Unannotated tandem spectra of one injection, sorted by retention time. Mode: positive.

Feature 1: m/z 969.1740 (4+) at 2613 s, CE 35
strong (>30%): 1201.6110
medium (5-30%): 918.8657 922.8812 923.6069 946.8956 949.5685 953.9070 956.7783 1052.5135 1053.3904 1081.8342 1139.4906 1192.5239 1195.6210 1196.3032 1200.9082 1230.2181 1230.9336

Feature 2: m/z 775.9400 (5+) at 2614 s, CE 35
strong (>30%): 763.5783 811.5622 901.4965 918.8237 923.1180 927.2383 947.4851 951.7427 1958.2816
medium (5-30%): 757.5645 760.7684 765.4648 807.1283 943.1937 944.7548 945.4546 952.4175 954.5071

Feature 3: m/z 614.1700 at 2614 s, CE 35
strong (>30%): 405.3395 451.1771 596.3957
medium (5-30%): 377.2294 390.1513 398.2191 399.1173 406.2857 420.8076 452.5206 461.4156 484.2047 486.9291 524.6808 569.5338 591.2050 595.3485 597.2451

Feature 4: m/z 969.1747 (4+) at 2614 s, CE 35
strong (>30%): 1201.3516 1996.1884
medium (5-30%): 918.7090 923.3002 946.4436 947.4877 950.2336 951.1810 954.0486 1052.6959 1081.7473 1192.1506 1195.3301 1195.9905 1230.2701 1942.2264 1979.4866 1984.9822

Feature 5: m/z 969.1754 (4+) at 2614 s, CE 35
strong (>30%): 1201.2820 1202.0649 1230.3252
medium (5-30%): 918.6186 923.1204 946.2106 947.0403 950.9617 953.9658 956.4271 1053.1355 1081.4215 1082.2622 1139.3307 1195.6476 1196.3672 1231.2296 1964.3800

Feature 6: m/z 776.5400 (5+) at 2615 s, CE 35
strong (>30%): 758.2299 763.4871 765.5184 811.6287 894.4979 897.3127 901.5148 902.4539 918.5875 919.4046 922.9659 923.6026 945.0612 947.5972 952.1226 1956.9291 1966.0178
medium (5-30%): 954.4271

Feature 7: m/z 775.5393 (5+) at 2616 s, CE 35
strong (>30%): 811.5486 901.6049 923.1475 947.7523 1961.0237
medium (5-30%): 761.7265 763.5032 765.4202 812.1978 894.4949 918.5891 919.3614 927.7153 928.7433 940.4634 943.1575 944.9853 951.7509

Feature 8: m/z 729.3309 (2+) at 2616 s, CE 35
strong (>30%): 454.2554 672.3022 983.3625 987.3984 1004.3622 1214.5038
medium (5-30%): 362.1471 475.2086 590.2240 625.3362 663.6307 704.2375 754.2775 833.2668 868.3380 986.4915 1096.3970 1197.5049

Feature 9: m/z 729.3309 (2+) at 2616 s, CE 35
strong (>30%): 454.2823 672.4092 983.4417 987.3561 1004.3603 1096.3811 1214.4972
medium (5-30%): 362.1877 475.1776 590.2728 607.7922 625.3691 663.6412 704.3298 754.3641 833.3169 868.3980 1005.3830

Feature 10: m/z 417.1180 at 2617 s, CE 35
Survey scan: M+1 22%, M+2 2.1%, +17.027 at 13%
strong (>30%): 255.0614

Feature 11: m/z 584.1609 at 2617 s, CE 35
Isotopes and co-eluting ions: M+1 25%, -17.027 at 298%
strong (>30%): 565.9529 566.5745 574.4410
medium (5-30%): 198.9527 219.2605 309.9444 357.2995 404.4202 422.1317 450.2892 452.4631 485.5589 502.9694 541.4217 548.5229 550.6425 552.8932 571.0707

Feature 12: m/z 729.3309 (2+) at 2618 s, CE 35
strong (>30%): 454.2490 672.2696 983.2431 1004.3495 1214.4578
medium (5-30%): 362.0493 475.1997 590.2078 625.2864 663.5941 704.2665 754.3694 833.3220 868.4177 986.6817 987.4761 1096.4353 1197.6196

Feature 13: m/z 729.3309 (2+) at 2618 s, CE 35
strong (>30%): 454.2787 672.4239 983.3831 1004.4243
medium (5-30%): 362.1509 475.1581 625.3829 663.7956 754.3788 833.3408 868.3818 869.3387 984.5410 987.2896 1005.3938 1096.4384 1214.4774 1215.4867

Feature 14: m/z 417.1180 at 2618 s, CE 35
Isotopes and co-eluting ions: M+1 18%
strong (>30%): 255.0420

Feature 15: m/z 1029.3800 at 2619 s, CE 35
strong (>30%): 666.7372 684.4280 732.3910 797.7521 824.3180 833.0175 879.5541 890.0303 890.8678 1002.2507 1010.2200

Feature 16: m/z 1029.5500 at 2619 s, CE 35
strong (>30%): 675.1042 684.1292 824.6389 832.9000 879.3254 880.7814 881.7701 889.6072 902.0718 986.7842
medium (5-30%): 627.6976 666.7396 740.5715 854.6169

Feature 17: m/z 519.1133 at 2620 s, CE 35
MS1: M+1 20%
strong (>30%): 271.0842

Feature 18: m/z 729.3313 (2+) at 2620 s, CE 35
strong (>30%): 454.3377 672.2689 983.4258 987.3674 1004.3638
medium (5-30%): 362.0616 475.2172 590.2751 625.3411 663.9319 833.2910 868.3127 986.4767 1096.4003 1196.8384 1197.6392 1214.0789 1214.7135

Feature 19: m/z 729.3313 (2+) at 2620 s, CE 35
strong (>30%): 454.2614 672.4359 983.4249 987.3457 1004.3562 1214.4758
medium (5-30%): 362.1010 475.1711 590.2199 607.9753 625.2510 663.7299 754.2797 833.2974 868.3470 986.4761 1005.3611 1096.3987

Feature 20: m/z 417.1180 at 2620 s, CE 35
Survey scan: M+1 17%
strong (>30%): 255.1545

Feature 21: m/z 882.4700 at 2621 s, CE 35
strong (>30%): 427.4907 462.9272 527.0432 675.3498 684.1935 722.6674 731.7560 740.4623 788.6592 806.3959 833.3016 851.2961 853.6226 854.6159 863.4931 866.2297 869.3077

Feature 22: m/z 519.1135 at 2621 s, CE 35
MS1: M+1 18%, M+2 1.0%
strong (>30%): 271.1055

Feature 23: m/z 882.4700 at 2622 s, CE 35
strong (>30%): 462.9276 583.8520 627.6336 684.1391 740.4334 806.2518 853.7642 854.5074
medium (5-30%): 675.7187 731.6402 741.3980 863.0734

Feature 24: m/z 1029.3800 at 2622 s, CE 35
strong (>30%): 740.4509 824.3192 833.2069 879.5626 880.9755 889.8363 902.1753 1007.2756 1010.3865
medium (5-30%): 675.1553 731.8190 797.8938 825.3053 984.6248

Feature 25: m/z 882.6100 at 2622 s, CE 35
strong (>30%): 427.2947 675.1740 732.2717 740.4315 806.4903 844.9160 851.0508 853.5999

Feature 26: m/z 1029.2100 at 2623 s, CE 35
strong (>30%): 491.8457 684.1334 824.8290 833.0063 833.6102 879.5774 881.1089 889.5693 985.5612 1010.1543

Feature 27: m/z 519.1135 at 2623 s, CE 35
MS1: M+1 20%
strong (>30%): 271.0890

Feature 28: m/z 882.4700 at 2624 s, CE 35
strong (>30%): 462.8690 583.8737 627.8267 666.8471 675.1374 684.1071 740.5032 806.3434 832.5549 853.1557 854.4892 865.7568 869.5253

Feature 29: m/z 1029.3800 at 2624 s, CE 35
strong (>30%): 674.8865 675.5316 684.0435 740.4949 741.4024 797.6340 824.2437 832.9968 833.7021 879.3712 881.1211 889.5372 890.1846 939.0675 998.5720 1006.9910 1010.2067

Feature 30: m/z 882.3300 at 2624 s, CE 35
strong (>30%): 463.1188 627.6752 740.4515 806.3282 833.1549 834.5577 850.9629 865.8691

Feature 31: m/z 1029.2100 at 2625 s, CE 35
strong (>30%): 482.8766 683.8661 740.3268 741.2189 824.3287 833.2222 879.3088 880.5037 881.3739 889.7218 924.6342 961.7915 1010.3369
medium (5-30%): 872.3746

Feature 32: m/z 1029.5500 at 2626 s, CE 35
strong (>30%): 666.6234 740.6357 833.3052 879.4672 880.8331 889.7843 924.7679 932.7574 962.0087 986.0444

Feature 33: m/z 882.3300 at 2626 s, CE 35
strong (>30%): 427.5392 462.9027 627.5018 732.0219 740.6177 806.2864 833.9633 850.7453 853.4850 854.5321 862.7538 865.4467

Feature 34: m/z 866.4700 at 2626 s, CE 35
strong (>30%): 737.7145 763.6666
medium (5-30%): 485.4452 549.0191 558.0966 605.3153 614.4904 764.6531 767.4796 806.0846 839.6964

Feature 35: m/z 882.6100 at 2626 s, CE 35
strong (>30%): 427.4055 462.9758 675.2955 684.0848 740.5518 806.3809 832.7974 833.9465 844.9945 853.6646 860.4845 863.5583 866.0930

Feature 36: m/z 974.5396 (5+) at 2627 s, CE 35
strong (>30%): 1168.3223 1199.0508
medium (5-30%): 638.5602 899.5601 927.8323 934.8979 952.5162 1236.5679 1269.5240 1270.1244 1918.9680 1976.6234 1982.8773 1988.8308 1996.0134
weak (<5%): 1878.2665 1971.1443

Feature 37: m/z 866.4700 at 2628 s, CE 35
strong (>30%): 485.7318 763.6665 806.1910
medium (5-30%): 548.8458 557.9787 605.4280 737.6675 764.6171 785.3734

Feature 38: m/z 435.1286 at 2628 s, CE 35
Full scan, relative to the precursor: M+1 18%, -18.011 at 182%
strong (>30%): 273.1350 417.0456
medium (5-30%): 315.0570 339.1665 369.0493 381.1616 399.1549

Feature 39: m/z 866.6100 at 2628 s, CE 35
strong (>30%): 485.4796 549.1143 557.9035 614.4620 737.6780 763.5187 764.1235 806.3031
medium (5-30%): 605.9002 670.7955 785.3896 786.8832 787.6088 825.0641 826.3468

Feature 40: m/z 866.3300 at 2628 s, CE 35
strong (>30%): 548.8893 763.6652 806.1409
medium (5-30%): 485.4142 486.1510 557.9167 605.3065 696.4650 737.6789 756.1174 768.2032 787.4382 824.7278 836.3420 839.4850

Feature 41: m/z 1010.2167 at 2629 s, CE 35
strong (>30%): 754.8682 763.5837 764.2520 884.9307 907.6453 944.4769 967.0205 969.5854 992.0413
medium (5-30%): 605.3901 970.6567 977.6854

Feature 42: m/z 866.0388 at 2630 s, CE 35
strong (>30%): 605.2054 763.6182
medium (5-30%): 485.4705 557.8925 755.0118 767.6557 785.3798 806.3094 824.9319 835.2139 836.2250 837.8832 839.3433 843.4211

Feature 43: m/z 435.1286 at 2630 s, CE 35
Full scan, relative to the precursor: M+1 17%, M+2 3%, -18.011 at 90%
strong (>30%): 273.1716 417.0581
medium (5-30%): 315.1397 339.2414 369.0748 381.1737 399.1261

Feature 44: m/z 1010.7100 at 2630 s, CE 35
strong (>30%): 605.3311 763.7269 764.7993 884.9860 907.7407 944.4886 969.5835
medium (5-30%): 767.1418 913.5311

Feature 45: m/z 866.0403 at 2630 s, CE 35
strong (>30%): 763.7845
medium (5-30%): 485.6086 548.9767 558.1595 605.3183 614.5432 737.7828 755.0890 756.3510 824.7587 838.7414

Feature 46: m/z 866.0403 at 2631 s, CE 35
strong (>30%): 737.5107 763.6496 806.1623
medium (5-30%): 485.4850 548.9033 557.9928 605.5399 754.5434 756.5555 764.6752 785.3840 820.0558

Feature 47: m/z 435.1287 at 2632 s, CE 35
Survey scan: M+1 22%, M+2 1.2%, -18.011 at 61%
strong (>30%): 273.1408 417.0654
medium (5-30%): 315.1260 339.2170 369.0291 381.1705 399.1557
weak (<5%): 297.1191

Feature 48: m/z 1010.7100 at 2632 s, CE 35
strong (>30%): 763.4571 764.2393 884.8447 907.4161 966.8474 969.6562
medium (5-30%): 696.4414 977.6915

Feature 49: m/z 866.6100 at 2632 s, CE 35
strong (>30%): 485.5251 548.8404 558.0120 605.7309 737.5882 754.8077 763.3735 764.0473 806.4664 824.7391 839.3648
medium (5-30%): 605.1143 756.5784 767.4717 785.3864

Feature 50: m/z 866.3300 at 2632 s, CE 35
strong (>30%): 485.5200 549.0381 605.5734 737.7719 763.4740 764.1022 806.1828 839.4067
medium (5-30%): 557.9062 754.6489 807.0351

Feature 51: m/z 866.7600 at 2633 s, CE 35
strong (>30%): 605.5099 737.7898 763.6996 805.9520
medium (5-30%): 485.5096 549.0810 557.8757 755.3445 764.7136 767.7369 807.1307 833.2318 838.3087

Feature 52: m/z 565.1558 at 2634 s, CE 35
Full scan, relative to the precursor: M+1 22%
strong (>30%): 433.0505
medium (5-30%): 271.0918 403.3011

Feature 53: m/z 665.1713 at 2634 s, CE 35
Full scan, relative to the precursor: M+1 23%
strong (>30%): 255.0851 503.0811
weak (<5%): 647.3266

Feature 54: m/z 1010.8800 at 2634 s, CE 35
strong (>30%): 763.6295 884.9198 967.2241 969.5626
medium (5-30%): 557.8207 696.2913 764.5898 767.3805 907.8353 970.5626 977.7280 990.0544 992.3500

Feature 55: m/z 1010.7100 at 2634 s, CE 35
strong (>30%): 763.6688 884.8773 967.1254 969.6418
medium (5-30%): 548.8484 754.8679 767.4004 907.7159 941.3060 977.9875

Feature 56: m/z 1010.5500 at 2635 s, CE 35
strong (>30%): 763.6130 884.9767 969.5498
medium (5-30%): 605.2711 754.7495 764.5608 767.5234 785.3699 881.2450 944.6216 977.4008

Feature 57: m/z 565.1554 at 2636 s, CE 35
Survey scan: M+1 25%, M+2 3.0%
strong (>30%): 433.1207
medium (5-30%): 271.1206 403.1135

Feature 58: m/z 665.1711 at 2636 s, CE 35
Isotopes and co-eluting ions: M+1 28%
strong (>30%): 255.0621 503.1964

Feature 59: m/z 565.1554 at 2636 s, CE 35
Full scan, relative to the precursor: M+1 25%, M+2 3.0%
strong (>30%): 433.2901 434.0809 435.0359
medium (5-30%): 271.1684 272.1127 404.1699

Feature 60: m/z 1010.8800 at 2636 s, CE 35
strong (>30%): 763.7523 885.0253 969.5574
medium (5-30%): 764.7996 767.5720 785.3335 907.6165 967.3387 990.0410

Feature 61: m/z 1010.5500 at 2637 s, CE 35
strong (>30%): 763.6199 884.7823 944.7726 967.0908 969.6929
medium (5-30%): 549.0851 558.0093 754.4340 907.7400

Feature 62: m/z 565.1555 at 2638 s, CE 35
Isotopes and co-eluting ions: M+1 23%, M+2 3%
strong (>30%): 433.0750
medium (5-30%): 271.0510 403.1805

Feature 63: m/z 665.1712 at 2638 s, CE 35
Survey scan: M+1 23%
strong (>30%): 255.0860 503.0834

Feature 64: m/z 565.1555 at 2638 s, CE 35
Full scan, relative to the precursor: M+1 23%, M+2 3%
strong (>30%): 434.0485 435.1486
medium (5-30%): 271.1794 272.1477 404.1517 432.9401
weak (<5%): 403.2059

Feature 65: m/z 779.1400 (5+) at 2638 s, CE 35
strong (>30%): 768.5508 793.8533 815.8136 927.1725
medium (5-30%): 757.8876 760.8182 766.6048 811.0773 815.2021 905.6562 922.9037 951.6531 955.8848 958.6404 1057.8646 1087.1464 1991.5892 1998.6570

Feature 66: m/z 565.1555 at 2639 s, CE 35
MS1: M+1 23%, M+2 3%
strong (>30%): 433.0226
medium (5-30%): 271.0784 403.1273 434.0729

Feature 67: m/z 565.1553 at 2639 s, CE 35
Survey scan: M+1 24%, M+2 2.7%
strong (>30%): 433.0323 434.0725 435.1569
medium (5-30%): 271.1300 272.0848 404.1236
weak (<5%): 403.1311

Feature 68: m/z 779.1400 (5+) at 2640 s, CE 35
strong (>30%): 793.9908 815.7551 926.8562 927.4761
medium (5-30%): 760.8109 764.3562 766.6751 768.6625 811.1410 828.5519 922.9119 951.8562 955.8046 958.4714 1025.8594 1058.0076 1058.6805 1086.8655

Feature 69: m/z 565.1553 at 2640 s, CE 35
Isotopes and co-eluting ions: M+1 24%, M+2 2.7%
strong (>30%): 433.0221
medium (5-30%): 271.1306 403.1146 434.0340

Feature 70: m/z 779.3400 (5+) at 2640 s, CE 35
strong (>30%): 815.6916 927.2282 1058.2134 1986.1488
medium (5-30%): 764.6259 766.7431 768.8865 794.3201 811.2617 816.5276 900.9786 905.5391 922.1717 923.0565 951.5508 955.8609 958.6309 1989.7850

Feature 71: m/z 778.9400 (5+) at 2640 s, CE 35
strong (>30%): 815.6336 927.0686
medium (5-30%): 762.8519 766.3283 767.0496 768.1998 793.7747 811.0724 901.0049 905.2346 922.4079 923.0510 951.5652 955.8073 958.5129 1057.9376 1954.4192 1995.1393

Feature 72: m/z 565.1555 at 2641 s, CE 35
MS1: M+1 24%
strong (>30%): 433.0550
medium (5-30%): 271.1217 403.1547 434.0970

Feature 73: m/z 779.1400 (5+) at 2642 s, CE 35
strong (>30%): 815.5723 927.2522
medium (5-30%): 763.6694 764.8967 766.5722 768.5386 794.1763 811.1093 896.7972 905.4265 922.5275 923.3096 956.1981 958.6055 1025.7190 1058.0588 1087.3073 1980.9700

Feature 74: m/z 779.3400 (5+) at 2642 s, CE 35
strong (>30%): 815.6492 926.8975 927.5816
medium (5-30%): 734.8619 766.5057 768.4536 793.7784 794.4676 811.1735 905.3349 922.8066 951.5612 955.9902 958.4578 959.1807 1058.2946 1087.6007 1951.3915

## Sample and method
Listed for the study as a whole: food metagenome, blank sample
MS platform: LTQ-FT (Thermo Fisher Scientific)
This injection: food: Tofu; organism: food metagenome
Dataset: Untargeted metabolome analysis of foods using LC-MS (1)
